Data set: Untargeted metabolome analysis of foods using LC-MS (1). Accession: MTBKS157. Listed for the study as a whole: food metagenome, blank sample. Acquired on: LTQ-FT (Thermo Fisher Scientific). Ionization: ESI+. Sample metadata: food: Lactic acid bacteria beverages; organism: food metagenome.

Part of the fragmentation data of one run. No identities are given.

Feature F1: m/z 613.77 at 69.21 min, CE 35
peak_mz: 261.835 370.310 431.052 515.310 549.573 551.493 569.343 577.553 594.844 596.096
Abund: 100.0 51.5 65.4 68.4 71.8 49.8 62.5 80.0 54.2 56.9

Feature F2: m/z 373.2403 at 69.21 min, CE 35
peak_mz: 141.041 282.335 284.848 292.984 309.144 310.684 326.321 329.298 337.301 355.334
Abund: 5.8 13.4 5.9 6.1 12.4 5.4 5.3 9.8 30.3 100.0

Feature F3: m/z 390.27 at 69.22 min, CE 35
peak_mz: 168.948 182.784 268.161 327.214 337.173 341.332 347.221 355.063 358.794 373.119
Abund: 4.3 11.4 5.3 5.7 9.2 100.0 5.3 24.3 4.6 24.9

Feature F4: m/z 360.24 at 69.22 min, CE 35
peak_mz: 175.134 257.295 270.181 311.209 324.265 325.015 329.060 332.288 342.276 343.166
Abund: 10.7 13.9 11.3 12.8 13.3 58.6 16.9 11.3 100.0 28.3

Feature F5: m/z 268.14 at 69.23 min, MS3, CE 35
peak_mz: 212.057 252.153
Abund: 100.0 5.5

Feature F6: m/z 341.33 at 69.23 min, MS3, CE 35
peak_mz: 120.858 135.055 149.050 159.143 247.296 305.415 323.318 324.674
Abund: 4.5 2.7 4.2 10.1 8.0 3.2 100.0 3.2

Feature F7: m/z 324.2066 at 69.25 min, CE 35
peak_mz: 212.123 268.245
Abund: 3.6 100.0

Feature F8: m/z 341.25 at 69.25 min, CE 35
peak_mz: 108.970 143.013 149.139 161.072 211.011 247.239 305.082 323.258
Abund: 2.5 3.2 7.3 2.4 4.0 3.9 2.7 100.0

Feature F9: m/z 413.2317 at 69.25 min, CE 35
peak_mz: 124.852 241.117 255.300 268.140 283.042 311.038 313.295 353.381 369.718 395.215
Abund: 21.8 13.7 42.7 18.1 24.9 34.7 14.7 15.8 28.9 100.0

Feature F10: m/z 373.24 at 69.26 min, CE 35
peak_mz: 170.019 265.233 268.988 271.150 281.345 283.149 311.281 337.198 354.919 364.313
Abund: 8.1 12.2 15.4 10.4 41.7 31.2 14.2 54.6 100.0 28.9

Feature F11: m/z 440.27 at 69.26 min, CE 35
peak_mz: 168.910 180.210 204.832 221.020 281.324 299.373 351.184 409.018 421.288 422.406
Abund: 20.1 27.9 57.8 22.3 22.3 23.9 28.8 27.0 30.0 100.0

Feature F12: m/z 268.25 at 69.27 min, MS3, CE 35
peak_mz: 183.005 212.090 252.227
Abund: 2.4 100.0 4.2
